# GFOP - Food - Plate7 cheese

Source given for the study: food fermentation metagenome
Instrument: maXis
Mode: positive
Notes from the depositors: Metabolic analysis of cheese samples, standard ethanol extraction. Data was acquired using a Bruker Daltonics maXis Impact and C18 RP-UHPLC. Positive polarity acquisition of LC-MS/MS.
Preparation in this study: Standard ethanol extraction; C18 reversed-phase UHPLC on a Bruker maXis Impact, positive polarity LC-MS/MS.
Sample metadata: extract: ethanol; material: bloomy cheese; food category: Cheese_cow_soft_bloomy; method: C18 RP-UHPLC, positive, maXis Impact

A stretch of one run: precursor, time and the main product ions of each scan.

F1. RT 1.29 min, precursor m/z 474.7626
129.102 [1000] | 130.105 [126] | 150.057 [149] | 156.075 [148] | 157.096 [98] |
216.134 [222] | 217.138 [70] | 228.171 [95] | 297.192 [88] | 357.213 [77]

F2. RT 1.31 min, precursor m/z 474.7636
104.054 [53] | 129.101 [1000] | 130.106 [72] | 133.034 [51] | 150.058 [142] |
156.077 [57] | 157.095 [64] | 216.134 [191] | 221.096 [86] | 315.202 [86]

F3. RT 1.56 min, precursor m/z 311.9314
70.066 [83] | 72.082 [74] | 84.082 [323] | 129.102 [1000] | 130.088 [140] |
147.113 [119] | 155.119 [68] | 216.134 [124] | 244.166 [143] | 297.194 [64]

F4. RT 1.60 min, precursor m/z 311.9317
70.066 [93] | 72.082 [76] | 84.082 [193] | 129.102 [1000] | 130.087 [112] |
130.104 [85] | 147.115 [149] | 216.134 [96] | 244.165 [239] | 249.161 [49]

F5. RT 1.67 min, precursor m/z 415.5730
72.082 [61] | 84.082 [165] | 129.102 [1000] | 130.088 [58] | 130.104 [88] |
147.113 [129] | 201.087 [57] | 216.135 [172] | 244.166 [296] | 315.203 [113]

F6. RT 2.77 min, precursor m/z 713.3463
183.149 [238] | 211.145 [182] | 212.101 [653] | 309.154 [303] | 377.220 [96] |
405.209 [110] | 422.244 [205] | 502.250 [1000] | 503.252 [208] | 713.347 [975]

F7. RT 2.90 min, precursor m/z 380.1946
70.066 [154] | 84.045 [139] | 130.049 [430] | 147.075 [178] | 183.124 [154] |
227.114 [164] | 255.110 [187] | 272.135 [1000] | 315.178 [604] | 375.181 [362]

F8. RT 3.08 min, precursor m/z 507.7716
110.071 [262] | 217.118 [1000] | 266.124 [332] | 314.171 [792] | 345.168 [234] |
346.153 [231] | 363.178 [429] | 473.224 [191] | 474.209 [431] | 491.235 [176]

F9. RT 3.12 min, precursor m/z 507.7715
70.066 [183] | 110.071 [244] | 217.118 [1000] | 266.124 [375] | 314.170 [702] |
345.167 [198] | 346.152 [265] | 363.178 [379] | 474.211 [437] | 491.238 [191]

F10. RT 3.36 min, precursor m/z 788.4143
241.129 [16] | 269.125 [15] | 528.276 [12] | 657.322 [11] | 658.306 [12] |
675.330 [47] | 676.334 [15] | 771.387 [44] | 772.387 [17] | 788.414 [1000]

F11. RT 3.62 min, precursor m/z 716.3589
131.117 [102] | 199.106 [190] | 227.101 [726] | 228.103 [86] | 242.148 [212] |
249.125 [146] | 326.168 [483] | 327.171 [88] | 475.218 [1000] | 476.221 [255]

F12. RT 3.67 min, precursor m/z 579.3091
136.073 [1000] | 169.130 [199] | 175.116 [101] | 181.094 [492] | 197.125 [129] |
275.098 [120] | 292.124 [380] | 411.229 [118] | 428.254 [209] | 541.337 [195]

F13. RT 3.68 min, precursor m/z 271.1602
70.066 [97] | 86.095 [471] | 116.068 [1000] | 117.069 [63] | 128.105 [482] |
154.043 [41]

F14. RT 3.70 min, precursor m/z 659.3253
171.109 [39] | 217.129 [226] | 245.108 [1000] | 246.112 [124] | 268.160 [103] |
387.231 [44] | 392.173 [67] | 415.225 [42] | 489.224 [203] | 490.227 [58]

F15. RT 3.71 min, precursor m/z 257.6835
70.065 [180] | 86.095 [849] | 112.085 [360] | 116.068 [154] | 158.090 [217] |
175.115 [1000] | 185.100 [211] | 225.164 [141] | 229.149 [270] | 253.159 [546]

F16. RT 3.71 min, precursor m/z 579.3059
110.069 [340] | 116.068 [167] | 178.130 [160] | 183.145 [587] | 211.139 [753] |
223.151 [1000] | 224.153 [163] | 251.144 [813] | 326.200 [411] | 576.338 [228]

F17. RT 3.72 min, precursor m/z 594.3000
86.095 [85] | 136.073 [1000] | 137.075 [138] | 148.057 [79] | 171.110 [115] |
249.154 [134] | 261.139 [187] | 277.148 [69] | 334.168 [305] | 335.172 [73]

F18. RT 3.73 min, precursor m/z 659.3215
70.064 [36] | 171.108 [40] | 217.127 [226] | 245.107 [1000] | 246.110 [125] |
268.157 [99] | 392.171 [69] | 415.222 [38] | 489.221 [174] | 490.224 [47]

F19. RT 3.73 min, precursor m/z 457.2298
86.094 [323] | 130.046 [249] | 136.072 [1000] | 148.056 [538] | 169.130 [208] |
263.131 [668] | 275.142 [645] | 303.137 [186] | 320.163 [167] | 360.182 [488]

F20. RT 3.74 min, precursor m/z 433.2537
86.095 [181] | 132.098 [103] | 173.123 [1000] | 174.126 [143] | 183.144 [89] |
187.139 [148] | 201.118 [228] | 215.132 [115] | 233.141 [271] | 302.164 [87]

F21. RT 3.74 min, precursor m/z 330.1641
70.065 [155] | 84.042 [159] | 86.095 [116] | 120.077 [153] | 136.072 [1000] |
171.109 [99] | 217.128 [190] | 245.111 [115] | 249.151 [306] | 277.148 [89]

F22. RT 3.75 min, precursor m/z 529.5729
86.094 [430] | 102.052 [142] | 110.067 [191] | 156.071 [393] | 185.158 [138] |
212.096 [151] | 215.132 [1000] | 243.126 [794] | 517.737 [332] | 518.237 [226]

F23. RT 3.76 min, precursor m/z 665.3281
136.071 [788] | 240.090 [473] | 242.142 [468] | 243.126 [608] | 249.151 [1000] |
258.100 [315] | 260.151 [386] | 277.145 [696] | 371.180 [230] | 406.184 [326]

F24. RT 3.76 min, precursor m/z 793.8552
215.132 [196] | 243.126 [1000] | 244.129 [144] | 356.206 [563] | 517.736 [175] |
518.235 [146] | 566.724 [366] | 567.223 [284] | 567.724 [113] | 793.855 [433]

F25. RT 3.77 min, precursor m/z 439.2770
70.064 [101] | 86.094 [60] | 98.057 [57] | 126.051 [86] | 183.143 [219] |
211.136 [160] | 229.147 [1000] | 230.150 [124] | 326.196 [840] | 327.199 [151]

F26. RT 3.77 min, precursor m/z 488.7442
116.067 [261] | 120.077 [231] | 129.097 [463] | 130.045 [243] | 147.071 [484] |
226.147 [209] | 227.095 [372] | 244.120 [1000] | 398.227 [213] | 426.221 [357]

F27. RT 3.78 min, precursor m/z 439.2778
70.064 [126] | 86.094 [79] | 98.057 [66] | 126.051 [83] | 183.143 [190] |
211.137 [138] | 229.147 [1000] | 230.150 [119] | 326.197 [765] | 327.201 [137]

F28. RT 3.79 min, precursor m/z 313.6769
86.094 [281] | 110.068 [1000] | 120.077 [105] | 166.057 [321] | 178.128 [244] |
223.148 [99] | 234.116 [244] | 235.110 [135] | 251.140 [219] | 263.130 [225]

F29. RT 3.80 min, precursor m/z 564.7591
110.067 [298] | 120.077 [238] | 136.072 [339] | 215.132 [196] | 217.125 [378] |
219.141 [370] | 233.120 [193] | 247.103 [1000] | 247.134 [341] | 279.126 [899]

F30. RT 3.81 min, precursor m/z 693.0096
110.070 [468] | 136.074 [703] | 148.059 [658] | 223.152 [1000] | 251.146 [606] |
261.141 [467] | 361.193 [277] | 376.185 [324] | 411.722 [311] | 693.012 [252]

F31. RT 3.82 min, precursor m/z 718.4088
169.130 [239] | 185.161 [133] | 197.126 [162] | 231.113 [110] | 244.125 [1000] |
245.128 [164] | 341.177 [867] | 342.180 [147] | 514.275 [146] | 524.312 [137]

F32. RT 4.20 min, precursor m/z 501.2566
70.066 [169] | 136.075 [203] | 155.081 [379] | 183.148 [220] | 213.087 [260] |
230.113 [1000] | 233.127 [171] | 245.127 [150] | 261.123 [171] | 337.222 [267]

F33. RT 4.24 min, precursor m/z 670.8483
136.075 [203] | 173.127 [598] | 201.122 [1000] | 217.132 [197] | 270.118 [349] |
300.190 [531] | 337.221 [147] | 502.274 [145] | 634.326 [733] | 635.329 [271]

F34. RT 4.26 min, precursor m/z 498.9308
120.079 [1000] | 129.100 [287] | 141.100 [138] | 169.094 [162] | 186.121 [149] |
199.105 [140] | 217.130 [285] | 219.146 [412] | 227.099 [285] | 247.140 [167]

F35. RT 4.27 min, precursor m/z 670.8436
136.074 [197] | 173.126 [644] | 201.120 [1000] | 217.130 [205] | 270.116 [363] |
300.187 [509] | 337.219 [149] | 502.270 [136] | 634.321 [692] | 635.325 [229]

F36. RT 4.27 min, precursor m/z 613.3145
120.079 [1000] | 129.100 [161] | 169.095 [205] | 199.105 [165] | 217.130 [421] |
219.146 [838] | 227.099 [372] | 245.125 [186] | 247.141 [393] | 326.167 [212]

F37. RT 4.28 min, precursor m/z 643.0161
86.095 [155] | 136.074 [1000] | 155.079 [139] | 217.129 [155] | 233.093 [125] |
234.106 [113] | 245.123 [108] | 249.156 [451] | 277.150 [137] | 351.197 [149]

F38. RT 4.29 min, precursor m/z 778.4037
136.073 [868] | 169.130 [281] | 181.094 [512] | 197.125 [228] | 275.098 [216] |
292.124 [1000] | 421.165 [571] | 568.325 [278] | 769.423 [238] | 778.404 [474]

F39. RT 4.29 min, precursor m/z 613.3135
120.079 [566] | 156.074 [319] | 173.126 [684] | 201.120 [1000] | 217.130 [384] |
219.145 [401] | 300.187 [403] | 337.218 [277] | 520.280 [841] | 521.283 [252]

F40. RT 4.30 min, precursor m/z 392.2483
86.095 [170] | 120.079 [1000] | 121.082 [90] | 136.074 [96] | 233.161 [208] |
245.182 [57] | 249.155 [32]

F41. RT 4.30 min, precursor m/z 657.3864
171.146 [67] | 197.125 [38] | 199.141 [132] | 263.134 [383] | 264.137 [60] |
360.186 [1000] | 361.189 [232] | 459.253 [45]

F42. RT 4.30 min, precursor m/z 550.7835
136.073 [302] | 155.079 [256] | 183.146 [201] | 213.084 [157] | 217.130 [195] |
230.110 [1000] | 235.140 [197] | 252.130 [160] | 337.218 [421] | 365.212 [248]

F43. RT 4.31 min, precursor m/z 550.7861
136.074 [336] | 155.080 [282] | 183.147 [214] | 213.084 [172] | 217.131 [214] |
230.111 [1000] | 235.141 [212] | 252.131 [171] | 337.220 [423] | 365.215 [230]

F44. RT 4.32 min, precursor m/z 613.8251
136.074 [237] | 156.075 [360] | 173.126 [783] | 201.121 [1000] | 217.131 [224] |
300.188 [386] | 337.220 [311] | 365.214 [221] | 520.282 [785] | 521.285 [258]

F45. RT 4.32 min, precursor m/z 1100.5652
230.111 [76] | 337.220 [111] | 365.215 [235] | 594.318 [799] | 595.321 [251] |
609.333 [112] | 838.436 [297] | 839.440 [135] | 871.461 [138] | 1100.565 [1000]

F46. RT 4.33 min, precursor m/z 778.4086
136.074 [894] | 169.132 [254] | 181.095 [499] | 197.126 [274] | 258.107 [209] |
292.126 [1000] | 421.167 [541] | 568.329 [255] | 568.831 [221] | 778.408 [390]

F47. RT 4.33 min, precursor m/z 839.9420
136.074 [278] | 147.074 [105] | 185.163 [224] | 213.157 [326] | 217.131 [153] |
244.126 [1000] | 245.128 [207] | 652.335 [162] | 652.837 [128] | 839.940 [148]

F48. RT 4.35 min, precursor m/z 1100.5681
230.111 [111] | 337.221 [160] | 365.215 [323] | 594.320 [984] | 595.322 [292] |
609.333 [130] | 838.440 [326] | 839.442 [142] | 871.464 [147] | 1100.568 [1000]

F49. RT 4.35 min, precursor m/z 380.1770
136.074 [1000] | 214.085 [100] | 271.125 [150] | 272.132 [258] | 310.147 [300] |
319.154 [121] | 338.153 [101] | 345.665 [318] | 346.164 [103] | 372.670 [119]

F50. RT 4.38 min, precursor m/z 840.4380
136.075 [372] | 185.164 [334] | 213.158 [485] | 217.132 [227] | 244.128 [1000] |
245.128 [286] | 652.831 [295] | 653.331 [225] | 734.362 [223] | 840.438 [228]

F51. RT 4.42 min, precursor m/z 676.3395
70.066 [99] | 104.053 [97] | 120.080 [112] | 166.086 [100] | 217.133 [130] |
226.155 [227] | 245.128 [96] | 263.138 [1000] | 264.142 [170] | 376.168 [166]

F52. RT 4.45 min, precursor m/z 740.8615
185.092 [137] | 217.133 [246] | 226.155 [233] | 233.095 [225] | 245.128 [154] |
261.090 [111] | 263.139 [1000] | 264.142 [193] | 610.821 [113] | 714.381 [140]

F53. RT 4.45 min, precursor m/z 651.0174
120.081 [1000] | 141.102 [153] | 169.097 [225] | 217.133 [376] | 219.149 [904] |
220.152 [155] | 227.102 [362] | 245.127 [186] | 247.144 [500] | 326.171 [191]

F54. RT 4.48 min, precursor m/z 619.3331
120.081 [778] | 217.133 [326] | 219.149 [1000] | 220.152 [154] | 227.102 [392] |
245.128 [211] | 247.143 [601] | 326.171 [339] | 351.202 [255] | 460.747 [186]

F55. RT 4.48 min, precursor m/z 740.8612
185.092 [134] | 217.133 [256] | 226.154 [224] | 233.095 [238] | 245.128 [156] |
261.090 [110] | 263.139 [1000] | 264.142 [197] | 610.820 [88] | 714.382 [124]

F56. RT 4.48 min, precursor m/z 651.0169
120.080 [1000] | 129.102 [173] | 169.096 [220] | 199.107 [178] | 217.133 [411] |
219.149 [972] | 227.103 [370] | 245.128 [168] | 247.143 [394] | 326.170 [197]

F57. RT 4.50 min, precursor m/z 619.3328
120.081 [817] | 217.133 [380] | 219.149 [1000] | 227.102 [402] | 230.113 [281] |
245.128 [250] | 247.144 [581] | 326.170 [324] | 351.202 [251] | 460.746 [163]

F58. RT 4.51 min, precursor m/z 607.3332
136.075 [162] | 155.081 [137] | 183.149 [129] | 185.164 [168] | 213.086 [135] |
213.159 [160] | 217.133 [116] | 230.113 [1000] | 337.223 [307] | 365.218 [205]

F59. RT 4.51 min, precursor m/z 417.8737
86.097 [437] | 120.080 [226] | 136.075 [1000] | 185.165 [225] | 272.133 [294] |
310.149 [327] | 391.682 [518] | 392.181 [226] | 394.194 [797] | 394.695 [425]

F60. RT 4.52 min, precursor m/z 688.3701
116.070 [249] | 169.133 [1000] | 197.128 [270] | 338.134 [702] | 339.137 [148] |
409.207 [505] | 410.212 [123] | 437.203 [706] | 438.205 [161] | 568.333 [163]

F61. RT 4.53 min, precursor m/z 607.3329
136.075 [179] | 155.081 [142] | 183.149 [142] | 185.164 [173] | 213.086 [136] |
213.159 [149] | 217.133 [123] | 230.113 [1000] | 337.223 [321] | 365.217 [200]

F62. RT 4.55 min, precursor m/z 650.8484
155.081 [108] | 173.128 [213] | 201.123 [377] | 213.086 [121] | 230.113 [1000] |
231.116 [117] | 300.191 [260] | 337.223 [321] | 365.217 [232] | 594.323 [138]

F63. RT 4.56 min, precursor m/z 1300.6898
365.218 [143] | 594.323 [828] | 595.326 [263] | 609.338 [102] | 838.444 [313] |
839.447 [143] | 1001.507 [73] | 1071.585 [118] | 1072.587 [72] | 1300.691 [1000]

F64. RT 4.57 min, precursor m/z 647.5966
155.081 [133] | 173.128 [251] | 183.149 [126] | 201.123 [415] | 213.086 [120] |
230.113 [1000] | 300.191 [257] | 337.223 [353] | 365.218 [244] | 594.323 [144]

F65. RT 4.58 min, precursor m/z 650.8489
155.081 [116] | 173.128 [231] | 183.149 [116] | 201.123 [395] | 213.087 [127] |
230.113 [1000] | 300.191 [254] | 337.223 [308] | 365.218 [223] | 594.324 [129]

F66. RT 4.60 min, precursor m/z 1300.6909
300.191 [90] | 337.223 [98] | 365.218 [228] | 594.323 [1000] | 595.326 [296] |
609.338 [104] | 838.443 [278] | 839.445 [134] | 1071.582 [116] | 1300.690 [787]

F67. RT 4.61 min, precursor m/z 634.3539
86.097 [82] | 136.075 [1000] | 137.078 [100] | 175.118 [95] | 193.096 [67] |
249.159 [588] | 250.162 [92] | 277.154 [232] | 334.175 [209] | 529.345 [99]

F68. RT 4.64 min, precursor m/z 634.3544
86.097 [86] | 136.075 [1000] | 137.079 [90] | 175.119 [95] | 200.138 [106] |
249.159 [474] | 250.162 [82] | 277.154 [159] | 334.175 [167] | 529.345 [81]

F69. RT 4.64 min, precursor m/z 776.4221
230.113 [200] | 245.113 [1000] | 246.116 [109] | 296.196 [139] | 331.161 [145] |
455.264 [131] | 583.324 [319] | 584.327 [129] | 707.408 [102] | 725.418 [201]

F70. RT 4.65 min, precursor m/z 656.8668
185.163 [124] | 213.087 [112] | 213.159 [281] | 217.133 [102] | 230.113 [1000] |
245.115 [168] | 312.226 [190] | 337.224 [215] | 365.217 [192] | 609.340 [104]

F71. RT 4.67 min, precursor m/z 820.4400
147.076 [168] | 213.159 [55] | 227.102 [49] | 244.129 [1000] | 245.131 [174] |
337.222 [88] | 365.219 [107] | 609.340 [50] | 656.326 [126] | 777.414 [50]

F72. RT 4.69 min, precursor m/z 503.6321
86.097 [80] | 119.048 [58] | 136.075 [1000] | 137.078 [94] | 193.097 [168] |
221.091 [69] | 249.159 [137] | 253.166 [39] | 258.108 [40] | 334.175 [60]

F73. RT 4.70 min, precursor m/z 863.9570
147.075 [125] | 201.123 [94] | 244.128 [1000] | 245.130 [137] | 300.191 [136] |
337.222 [64] | 365.218 [77] | 609.337 [56] | 656.324 [139] | 657.326 [47]

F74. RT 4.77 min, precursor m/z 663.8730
199.179 [127] | 213.085 [136] | 227.174 [359] | 230.112 [1000] | 231.115 [144] |
326.241 [183] | 337.223 [217] | 365.216 [158] | 594.324 [85] | 622.026 [127]

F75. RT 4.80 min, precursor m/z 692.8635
120.080 [801] | 227.101 [245] | 267.147 [1000] | 268.151 [213] | 295.142 [881] |
296.145 [194] | 326.168 [257] | 351.201 [172] | 394.211 [246] | 676.362 [334]

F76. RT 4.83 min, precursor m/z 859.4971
169.132 [664] | 197.127 [516] | 230.112 [731] | 231.169 [445] | 258.106 [911] |
441.305 [408] | 730.947 [581] | 731.450 [484] | 850.992 [414] | 859.497 [1000]

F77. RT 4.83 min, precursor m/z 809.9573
197.127 [35] | 200.137 [59] | 228.133 [35] | 263.137 [368] | 264.141 [55] |
308.195 [35] | 360.189 [1000] | 361.193 [250] | 362.194 [35] | 638.346 [78]

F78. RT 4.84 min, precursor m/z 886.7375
200.138 [895] | 228.133 [367] | 244.163 [441] | 583.319 [344] | 638.347 [320] |
761.741 [825] | 762.075 [1000] | 762.407 [808] | 762.743 [391] | 834.468 [295]

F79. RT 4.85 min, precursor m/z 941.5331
136.075 [381] | 181.096 [235] | 292.128 [760] | 421.171 [600] | 441.306 [246] |
730.375 [185] | 730.950 [198] | 731.452 [156] | 825.950 [166] | 941.533 [1000]

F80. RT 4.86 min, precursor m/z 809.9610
200.139 [57] | 228.135 [33] | 263.138 [343] | 264.141 [56] | 308.195 [35] |
360.190 [1000] | 361.194 [252] | 362.197 [38] | 537.302 [33] | 638.349 [72]

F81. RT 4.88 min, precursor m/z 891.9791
227.102 [479] | 230.113 [290] | 296.197 [288] | 326.171 [347] | 475.222 [762] |
583.324 [695] | 626.350 [357] | 707.408 [388] | 725.418 [1000] | 726.421 [420]

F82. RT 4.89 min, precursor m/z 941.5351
136.075 [508] | 181.097 [337] | 197.128 [231] | 211.144 [233] | 292.129 [1000] |
421.171 [683] | 441.304 [271] | 730.377 [215] | 730.951 [214] | 941.534 [784]

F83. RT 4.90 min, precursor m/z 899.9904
227.102 [375] | 230.113 [449] | 296.197 [296] | 331.161 [414] | 475.221 [741] |
583.323 [540] | 626.350 [348] | 707.407 [341] | 725.418 [1000] | 726.421 [416]

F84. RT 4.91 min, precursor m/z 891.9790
227.102 [558] | 230.113 [354] | 296.197 [348] | 326.171 [384] | 475.222 [816] |
583.323 [815] | 626.350 [383] | 707.408 [408] | 725.418 [1000] | 726.422 [413]

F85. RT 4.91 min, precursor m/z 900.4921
227.103 [451] | 230.113 [495] | 296.197 [370] | 331.161 [461] | 475.222 [767] |
583.324 [673] | 714.881 [477] | 715.382 [460] | 725.418 [1000] | 726.422 [391]

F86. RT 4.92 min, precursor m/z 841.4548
227.102 [856] | 296.197 [461] | 326.171 [545] | 395.266 [308] | 475.222 [1000] |
525.303 [413] | 583.323 [903] | 584.327 [298] | 606.360 [401] | 624.371 [915]

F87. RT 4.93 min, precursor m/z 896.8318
200.139 [289] | 228.134 [140] | 583.324 [238] | 638.350 [141] | 714.881 [1000] |
715.381 [790] | 715.882 [399] | 716.381 [152] | 834.470 [121] | 846.439 [150]

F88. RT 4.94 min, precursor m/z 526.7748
120.081 [1000] | 166.086 [350] | 169.097 [178] | 199.108 [199] | 217.134 [417] |
219.148 [383] | 227.103 [469] | 245.129 [430] | 247.144 [301] | 471.222 [175]

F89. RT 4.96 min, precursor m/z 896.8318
200.139 [350] | 228.133 [174] | 234.143 [124] | 583.323 [213] | 638.350 [152] |
714.879 [1000] | 715.381 [814] | 715.883 [367] | 716.380 [176] | 846.438 [173]

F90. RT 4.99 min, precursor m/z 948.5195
227.102 [679] | 326.170 [502] | 444.245 [323] | 475.222 [1000] | 476.225 [247] |
583.323 [727] | 739.433 [263] | 820.489 [270] | 838.500 [881] | 839.504 [411]

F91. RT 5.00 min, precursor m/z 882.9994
227.102 [596] | 230.113 [351] | 296.196 [338] | 326.171 [425] | 457.265 [852] |
583.323 [701] | 626.350 [349] | 707.407 [393] | 725.418 [1000] | 726.421 [423]

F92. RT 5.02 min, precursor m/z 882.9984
227.102 [753] | 230.113 [512] | 296.197 [484] | 326.169 [494] | 457.264 [875] |
583.321 [935] | 626.349 [390] | 707.408 [392] | 725.415 [1000] | 726.419 [425]

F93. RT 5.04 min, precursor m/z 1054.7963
136.075 [555] | 227.174 [458] | 292.127 [704] | 421.169 [441] | 428.212 [506] |
441.304 [412] | 518.295 [367] | 647.338 [1000] | 648.339 [335] | 1054.796 [398]

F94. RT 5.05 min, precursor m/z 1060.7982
187.143 [167] | 226.117 [110] | 323.169 [171] | 410.201 [98] | 430.227 [137] |
527.279 [1000] | 528.283 [278] | 674.347 [103] | 1057.062 [135] | 1057.561 [103]

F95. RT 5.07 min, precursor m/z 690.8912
86.096 [73] | 136.074 [1000] | 137.077 [66] | 249.157 [597] | 250.160 [106] |
277.152 [257] | 288.201 [90] | 334.174 [207] | 469.239 [74] | 642.423 [89]

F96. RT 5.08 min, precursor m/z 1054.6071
136.074 [268] | 227.174 [230] | 292.127 [281] | 421.168 [237] | 527.276 [337] |
635.847 [1000] | 636.351 [671] | 636.849 [280] | 647.333 [389] | 1054.606 [623]

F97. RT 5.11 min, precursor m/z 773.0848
200.137 [910] | 227.100 [582] | 228.131 [342] | 326.167 [294] | 342.178 [303] |
455.260 [378] | 475.217 [426] | 583.317 [1000] | 584.320 [331] | 638.343 [365]

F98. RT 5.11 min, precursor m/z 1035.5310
120.080 [467] | 323.167 [481] | 344.178 [464] | 392.189 [647] | 457.261 [432] |
491.259 [444] | 583.318 [452] | 635.846 [1000] | 636.346 [670] | 640.360 [905]

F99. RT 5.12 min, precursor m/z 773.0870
200.137 [1000] | 227.100 [575] | 228.131 [337] | 249.124 [302] | 342.178 [330] |
455.260 [387] | 475.217 [434] | 583.318 [1000] | 584.320 [354] | 638.344 [434]

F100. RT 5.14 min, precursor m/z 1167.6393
227.100 [249] | 326.167 [281] | 475.217 [1000] | 476.220 [212] | 583.318 [313] |
1056.052 [148] | 1056.553 [196] | 1057.528 [642] | 1058.530 [354] | 1059.531 [143]
